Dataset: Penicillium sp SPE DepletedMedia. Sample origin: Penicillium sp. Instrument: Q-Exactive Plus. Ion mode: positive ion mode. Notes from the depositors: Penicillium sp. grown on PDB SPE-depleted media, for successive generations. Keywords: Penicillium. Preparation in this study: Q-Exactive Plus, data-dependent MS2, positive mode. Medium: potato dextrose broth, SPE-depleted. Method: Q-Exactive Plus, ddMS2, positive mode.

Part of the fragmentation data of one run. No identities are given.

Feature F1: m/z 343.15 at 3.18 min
69.0342[6] 81.0704[2] 85.0288[3] 95.0860[2] 135.0442[16] 151.0389[3] 153.0546[49] 191.1066[100] 279.0315[4]

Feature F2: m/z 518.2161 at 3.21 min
150.0161[4] 172.0367[20] 215.0540[4] 232.0579[40] 239.0556[4] 256.0581[13] 257.0656[18] 284.0533[37] 293.1021[4] 296.0970[3] 306.0734[7] 311.1149[4] 321.0971[36] 322.1057[6] 324.0838[45] 338.0996[5] 339.0680[4] 339.1077[86] 379.1734[5] 475.2073[12] 500.2041[50] 518.2145[100]

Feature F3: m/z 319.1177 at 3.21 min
71.0498[2] 81.0343[3] 107.0494[3] 127.0392[75] 139.0389[13] 151.0390[33] 157.0493[3] 181.0858[100] 193.0859[23]

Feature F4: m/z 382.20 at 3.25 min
120.0422[58] 121.0505[6] 147.1167[4] 175.0972[3] 188.0681[34] 202.0840[7] 203.0916[100] 382.1989[83]

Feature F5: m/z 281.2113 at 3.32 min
67.0550[18] 69.0706[28] 81.0705[47] 83.0862[28] 93.0704[33] 95.0861[100] 107.0859[88] 109.1016[77] 119.0857[32] 121.1014[52] 133.1013[58] 137.0962[41] 147.1168[38] 149.0961[42] 149.1325[80] 159.1168[43] 161.0961[46] 175.1117[28] 177.1273[23] 203.1792[23] 231.1743[34] 249.1846[29]

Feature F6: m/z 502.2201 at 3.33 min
66.0571[3] 200.0682[4] 240.0630[10] 241.0707[8] 268.0582[27] 295.1183[4] 305.1020[18] 306.1101[13] 308.0893[54] 322.1049[10] 323.1129[100] 459.2148[5] 502.2198[84]

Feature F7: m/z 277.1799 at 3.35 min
91.0549[7] 93.0704[8] 95.0862[9] 105.0703[6] 107.0860[6] 109.0651[7] 111.0808[17] 119.0859[68] 123.0808[14] 145.0650[9] 145.1011[19] 147.0805[100] 148.0886[7] 157.0650[17] 157.1016[7] 158.0726[10] 161.0963[13] 163.0751[8] 173.0962[59] 199.1120[10] 199.1488[6] 217.1225[12]

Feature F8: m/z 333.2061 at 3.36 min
65.9015[5] 71.0499[14] 91.0547[6] 93.0704[8] 95.0860[6] 99.0446[50] 105.0703[5] 107.0857[9] 109.0652[9] 119.0858[62] 121.0651[7] 123.0807[10] 131.0856[6] 135.0806[12] 141.0909[5] 145.1012[38] 147.0806[40] 155.0854[6] 158.0728[8] 173.0963[100] 197.1324[10] 225.1275[8]

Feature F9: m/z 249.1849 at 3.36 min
69.0707[15] 81.0705[21] 83.0863[17] 93.0704[23] 95.0861[52] 107.0860[59] 109.1016[34] 119.0858[24] 121.1015[27] 133.1015[30] 137.0963[35] 147.1169[24] 149.0962[39] 159.1170[32] 161.0962[41] 163.1115[15] 175.1119[24] 177.1276[14] 189.1638[14] 203.1795[20] 231.1745[30] 249.1850[100]

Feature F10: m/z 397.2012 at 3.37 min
123.0443[11] 135.0441[6] 165.0547[73] 191.1067[55] 207.1016[100]

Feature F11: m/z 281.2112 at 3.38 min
69.0707[22] 81.0706[42] 83.0863[23] 93.0704[32] 95.0861[100] 107.0860[81] 109.1016[70] 119.0859[34] 121.1015[48] 133.1014[55] 137.0962[44] 147.1168[35] 149.0962[44] 149.1326[89] 159.1168[52] 161.0962[42] 163.1116[21] 175.1119[26] 177.1273[21] 203.1795[25] 231.1746[34] 249.1853[29]

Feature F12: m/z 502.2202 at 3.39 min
199.0608[2] 240.0631[10] 241.0710[9] 268.0577[26] 280.0938[2] 295.1174[5] 305.1023[16] 306.1099[21] 308.0893[48] 322.1054[8] 323.1127[100] 459.2177[4] 502.2198[74]

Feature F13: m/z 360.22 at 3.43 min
96.0447[4] 105.0703[3] 113.0962[4] 119.0854[6] 126.0551[3] 144.0660[3] 145.1012[16] 147.0800[6] 156.1019[6] 173.0961[37] 178.1235[3] 183.1166[8] 187.0753[41] 211.1118[4] 288.1958[40] 300.1959[100] 342.2427[51]

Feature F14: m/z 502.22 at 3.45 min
199.0603[2] 240.0629[8] 241.0704[10] 268.0577[29] 280.0951[5] 281.0775[3] 295.1185[5] 305.1024[17] 306.1103[19] 308.0895[43] 322.1049[11] 323.1127[100] 459.2138[5] 502.2198[83]

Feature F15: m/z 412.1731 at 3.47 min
82.0266[7] 94.0216[3] 119.0859[4] 145.0257[4] 146.0333[7] 162.9805[3] 190.0476[7] 204.0636[5] 216.0628[17] 233.0653[7] 253.7588[3] 258.0363[3] 269.1934[3] 312.1567[100] 339.2318[3] 412.1736[60]

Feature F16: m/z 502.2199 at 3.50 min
112.0759[3] 195.0945[2] 200.0671[2] 240.0623[10] 241.0696[11] 268.0574[30] 281.0794[3] 295.1163[3] 305.1020[14] 306.1094[14] 308.0893[50] 322.1050[8] 323.1127[100] 388.2161[2] 398.0073[2] 459.2108[3] 477.8065[2] 502.2193[71]

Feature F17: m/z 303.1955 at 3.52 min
67.0549[12] 69.0705[7] 71.0861[3] 73.0291[9] 79.0548[7] 81.0707[14] 83.0497[12] 93.0703[5] 95.0860[9] 105.0704[4] 107.0495[100] 107.0858[3] 109.0651[9] 109.1014[7] 121.0651[3] 133.0648[48] 135.1167[3] 137.0595[12] 145.0648[10] 147.0802[6] 159.0804[6] 215.1068[3]

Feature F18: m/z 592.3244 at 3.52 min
81.0341[6] 169.0404[3] 201.0758[100] 271.1183[21] 300.1205[89] 314.1352[17] 330.1678[12] 370.1590[3] 398.1931[12] 413.2159[13] 592.3250[48]

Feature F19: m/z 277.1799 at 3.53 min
57.0707[10] 119.0857[3] 147.0804[5] 173.0959[2] 179.1065[11] 235.1691[100] 277.1798[23]

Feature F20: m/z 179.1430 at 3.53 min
55.0551[27] 57.0344[9] 57.0707[9] 67.0550[39] 69.0707[13] 71.0861[7] 79.0549[39] 81.0340[8] 81.0705[90] 83.0862[11] 91.0548[25] 93.0704[17] 95.0496[17] 95.0860[39] 105.0701[19] 109.0652[100] 109.1013[8] 119.0856[27] 123.0806[17] 133.1010[8] 155.9744[14] 179.1426[22]

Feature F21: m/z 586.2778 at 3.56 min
53.0454[3] 110.1072[3] 121.0648[3] 132.0561[3] 157.8159[3] 173.0811[11] 186.0520[4] 198.0523[5] 200.0680[21] 201.0759[38] 203.0547[11] 352.1889[11] 378.1682[35] 380.1831[100] 523.7605[2] 525.2572[4] 546.5593[3] 568.2639[12] 586.2755[7]

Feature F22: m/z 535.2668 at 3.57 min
175.0365[15] 201.0521[13] 227.0680[2] 327.1559[10] 345.1670[100]

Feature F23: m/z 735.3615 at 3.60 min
119.0344[11] 146.0214[6] 173.0809[3] 186.0527[5] 198.0523[7] 199.0606[6] 200.0682[63] 201.0757[9] 212.0679[3] 214.0838[7] 226.0832[2] 227.0912[2] 283.1303[7] 297.1339[3] 364.1512[10] 378.1674[18] 379.1752[100] 380.1823[7]

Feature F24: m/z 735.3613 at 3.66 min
119.0346[12] 146.0214[6] 173.0808[3] 186.0527[6] 187.0602[3] 198.0528[7] 199.0605[6] 200.0683[63] 201.0757[8] 212.0685[3] 214.0840[8] 283.1301[6] 297.1330[3] 336.1572[2] 364.1513[15] 378.1678[18] 379.1754[100] 380.1832[8]

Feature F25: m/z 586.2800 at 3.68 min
58.0538[2] 113.8864[3] 119.0345[5] 119.9160[3] 132.0548[3] 141.8631[3] 156.9641[3] 173.0813[3] 186.0525[4] 190.2199[2] 200.0676[18] 201.0759[32] 202.9185[3] 267.1003[12] 352.1882[3] 364.1536[3] 379.1767[4] 380.1835[100] 415.2144[3] 586.2791[3]

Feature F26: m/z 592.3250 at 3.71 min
201.0760[86] 256.0932[4] 271.1183[4] 300.1203[86] 314.1373[10] 330.1672[30] 379.1747[9] 380.1813[6] 396.1772[5] 398.1953[42] 411.0778[5] 413.2159[21] 478.2218[45] 592.3237[100]

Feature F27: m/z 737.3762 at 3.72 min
200.0680[11] 201.0756[14] 337.1776[14] 352.1883[8] 379.1741[15] 380.1830[100] 381.1811[2]

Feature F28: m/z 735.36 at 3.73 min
87.0961[2] 119.0343[14] 146.0213[11] 186.0525[4] 198.0523[5] 199.0602[4] 200.0682[68] 201.0760[6] 214.0826[3] 283.1302[4] 364.1511[17] 378.1668[20] 379.1754[100] 380.1819[10]

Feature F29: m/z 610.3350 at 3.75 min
136.0368[11] 180.0273[4] 186.0527[4] 200.0679[45] 201.0765[11] 202.0479[20] 216.0625[4] 217.0708[4] 246.0744[4] 257.1510[17] 288.1189[3] 325.1409[14] 336.1556[3] 341.0298[3] 352.1866[4] 353.1720[4] 368.1819[4] 378.1669[24] 396.1778[100] 416.2047[5] 431.2303[3] 610.3348[45]

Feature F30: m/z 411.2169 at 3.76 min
69.0343[5] 85.0291[2] 153.0546[32] 203.1066[26] 204.1148[3] 259.1692[100]

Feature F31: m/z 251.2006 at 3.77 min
55.0551[15] 57.0706[22] 67.0549[24] 69.0706[42] 71.0862[14] 79.0549[60] 81.0706[47] 83.0496[15] 83.0863[28] 93.0705[100] 95.0861[41] 97.0650[14] 107.0858[50] 109.1015[27] 121.1015[68] 131.0854[16] 135.0803[18] 135.1170[33] 139.0749[16] 167.1422[13] 191.1796[70] 233.1539[55]

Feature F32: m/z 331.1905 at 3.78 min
147.0441[66] 149.0596[13] 161.0596[12] 165.0547[55] 189.0546[100] 213.0911[30] 215.1076[2] 217.0863[3] 231.1004[9] 313.1797[16]

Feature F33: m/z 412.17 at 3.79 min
66.0325[2] 66.0360[2] 69.0343[5] 85.0288[2] 153.0546[35] 154.0577[16] 190.0471[2] 203.1066[20] 204.0633[2] 204.1100[18] 216.0628[3] 259.1693[47] 260.1726[100] 412.1727[15]

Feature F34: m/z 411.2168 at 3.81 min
69.0342[5] 153.0546[35] 203.1066[29] 259.1692[100]

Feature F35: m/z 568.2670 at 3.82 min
57.0668[6] 68.0915[6] 75.0471[5] 174.1158[6] 198.0526[100] 199.0606[43] 218.8698[5] 266.1144[7] 304.0933[32] 307.1174[10] 332.0892[13] 360.1202[13] 374.1348[70] 384.9103[6] 389.1592[12] 525.2584[24] 568.2656[39]

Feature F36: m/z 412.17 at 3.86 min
126.0462[5] 153.0550[33] 154.0580[10] 190.0470[8] 203.1060[22] 204.0632[9] 204.1099[23] 216.0633[8] 233.0657[9] 259.1699[44] 260.1725[100] 276.8560[5] 412.1731[47]

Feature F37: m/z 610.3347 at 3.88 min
136.0368[8] 200.0682[30] 201.0755[6] 201.2405[4] 202.0475[29] 216.0629[6] 217.0704[7] 223.0382[4] 257.1507[31] 295.1773[6] 325.1404[11] 352.1867[8] 353.1720[7] 368.1841[6] 378.1681[39] 396.1777[100] 610.3339[21]

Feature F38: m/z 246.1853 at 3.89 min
66.9249[2] 66.9291[2] 69.0343[21] 71.0497[2] 120.0815[2] 157.0890[2] 158.0965[33] 176.1071[8] 177.1514[6] 178.1592[8] 190.1596[2] 197.0598[1] 228.1747[27] 234.9473[1] 246.1852[100]

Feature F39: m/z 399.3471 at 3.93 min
55.0550[10] 57.0707[25] 67.0550[60] 69.0707[41] 71.0862[41] 81.0706[72] 83.0863[52] 85.1018[29] 93.0705[24] 95.0861[100] 97.1017[31] 101.0601[24] 107.0860[11] 109.1016[69] 111.0444[25] 121.1014[34] 123.1169[34] 129.0549[14] 135.1170[29] 149.1328[22] 327.3016[17] 345.3163[14]

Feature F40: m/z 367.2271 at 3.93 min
57.0708[3] 67.0144[3] 71.0863[100] 81.0705[2] 91.0551[3] 99.0810[53] 135.0445[2] 167.0860[3] 191.1062[4] 194.0728[4] 195.0806[50] 209.0960[16] 213.0912[4] 225.0912[3] 227.1076[4] 235.1111[2] 251.1427[12] 269.1539[25] 307.1690[11] 349.2175[3] 358.4100[2]

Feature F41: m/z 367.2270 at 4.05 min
71.0863[100] 99.0810[61] 194.0725[6] 195.0806[42] 209.0962[17] 213.0912[6] 225.0903[3] 227.1075[5] 251.1435[10] 269.1536[25] 307.1689[10]

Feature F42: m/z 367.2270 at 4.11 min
71.0862[100] 99.0809[50] 194.0723[4] 195.0807[35] 197.0594[33] 209.0957[16] 213.0909[3] 227.1067[4] 251.1424[10] 269.1537[26] 307.1695[10]

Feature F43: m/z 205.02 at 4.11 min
57.0706[3] 72.9375[3] 113.9640[100] 131.0853[7] 131.9744[35] 149.0233[23] 154.9898[3] 159.0804[9] 163.0389[2] 169.0648[7] 187.0755[25]

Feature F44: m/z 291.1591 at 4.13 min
65.9222[4] 69.0771[3] 71.0865[5] 79.0611[3] 89.0604[4] 131.0494[49] 157.1007[4] 171.0805[4] 173.0965[30] 175.0389[100] 185.0963[47] 187.0757[26] 192.9637[3] 201.0914[13] 213.0913[39] 227.1434[24] 231.1020[25] 255.1377[9]

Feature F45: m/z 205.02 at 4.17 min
72.9376[3] 87.0444[2] 113.9640[100] 121.0648[3] 131.0854[6] 131.9743[39] 149.0233[17] 154.9896[2] 159.0803[9] 169.0645[2] 187.0752[31]

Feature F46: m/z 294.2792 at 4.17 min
67.0550[5] 69.0703[4] 70.0657[5] 81.0705[16] 83.0400[3] 83.0861[17] 95.0859[22] 97.1017[16] 109.1016[5] 121.1011[5] 135.1171[6] 137.1323[5] 265.2520[14] 294.2790[100]

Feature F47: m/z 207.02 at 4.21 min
107.0495[15] 115.9644[8] 133.0648[7] 133.1014[4] 145.0649[3] 147.0441[25] 147.0804[4] 151.0390[50] 161.0961[100] 163.1117[4] 171.0805[3] 173.1075[3] 189.0910[41]

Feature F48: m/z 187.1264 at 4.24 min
55.9352[9] 59.9910[3] 65.9124[7] 83.0862[21] 88.0221[100] 90.9482[5] 105.0484[5] 105.9351[8] 116.9521[33] 117.9597[20] 118.9431[3] 118.9677[27] 119.9754[39] 123.9454[5] 128.9509[8] 134.9622[20] 135.9451[5] 135.9701[6] 141.9836[6] 163.9402[8] 181.9510[5] 187.1267[22]

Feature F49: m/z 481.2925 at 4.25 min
57.0708[3] 66.0864[14] 102.0188[3] 173.1565[3] 355.2243[100] 481.2937[74]

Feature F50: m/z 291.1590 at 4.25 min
56.9072[3] 66.9204[4] 66.9254[4] 66.9288[3] 69.0707[3] 131.0496[38] 157.1013[4] 161.0596[4] 171.0800[6] 173.0968[26] 173.1105[3] 175.0389[100] 185.0964[48] 187.0758[24] 187.1122[4] 192.9622[5] 201.0908[8] 213.0911[29] 227.1431[22] 231.1018[25] 255.1371[6]

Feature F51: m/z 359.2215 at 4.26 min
201.0908[15] 257.1536[26] 298.1924[9] 299.1997[13] 326.1872[15] 341.2111[100]

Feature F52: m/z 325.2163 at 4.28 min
57.0708[9] 69.0705[16] 171.0804[23] 183.0805[86] 194.0727[10] 195.0803[51] 197.0963[40] 199.0753[15] 208.0878[9] 209.0962[26] 213.0908[11] 213.1268[19] 237.1270[16] 238.1345[10] 239.1427[31] 241.1221[45] 250.1352[32] 251.1430[100] 255.1373[11] 265.1582[16] 307.2055[19] 325.2157[52]

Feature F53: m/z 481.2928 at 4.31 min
57.0707[7] 61.0669[5] 67.9672[6] 183.2044[6] 298.0616[5] 355.2242[100] 481.2935[66]

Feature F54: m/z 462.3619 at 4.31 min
55.0187[72] 58.9134[5] 89.0063[21] 115.0217[33] 143.0163[100] 239.0066[5] 264.9913[4] 317.0337[5] 359.0255[6] 365.9396[5]

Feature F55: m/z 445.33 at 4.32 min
52.0039[3] 55.0187[91] 57.0707[4] 73.0475[23] 89.0061[20] 91.0579[33] 115.0216[40] 135.9454[3] 143.0163[100] 149.0447[6] 150.9187[3] 167.0557[19] 212.0549[3] 225.0438[4] 227.1445[3] 288.2126[4] 315.1596[7] 342.9981[4] 345.2388[4] 359.0284[6]

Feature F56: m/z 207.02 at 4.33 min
107.0496[14] 115.9644[10] 119.0493[2] 133.0650[6] 133.1013[3] 133.9747[3] 145.0647[3] 147.0441[23] 147.0804[4] 151.0390[51] 161.0605[2] 161.0961[100] 163.1117[3] 171.0804[3] 173.1072[3] 189.0910[40]

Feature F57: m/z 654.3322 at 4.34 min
57.0707[42] 83.0497[12] 147.1168[24] 161.1327[4] 189.1973[3] 207.9680[3] 239.0465[15] 295.1076[4] 323.0027[3] 337.0236[81] 393.0861[53] 413.0556[4] 439.2217[3] 469.1175[42] 492.4608[3] 525.1797[100] 581.2434[59]

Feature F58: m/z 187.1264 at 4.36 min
55.9352[10] 76.9335[6] 83.0863[23] 88.0221[100] 90.9483[7] 105.9351[8] 116.9519[33] 117.9596[19] 118.9676[37] 119.9754[54] 123.9453[6] 128.9509[9] 134.9621[20] 135.9454[3] 135.9700[6] 141.9835[7] 142.0688[3] 146.9617[3] 163.9399[8] 163.9652[6] 181.9510[3] 187.1264[24]

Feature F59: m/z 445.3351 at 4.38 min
55.0187[100] 57.0707[6] 73.0475[18] 89.0061[18] 89.0606[4] 91.0580[40] 115.0215[47] 143.0161[87] 167.0552[13] 174.1909[3] 175.0419[4] 239.7463[3] 239.7706[4] 342.9977[5] 359.0295[6] 416.1865[3]

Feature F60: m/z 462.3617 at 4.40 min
51.9282[5] 55.0188[48] 66.0839[6] 66.0872[24] 71.0863[6] 115.0215[35] 143.0161[100]
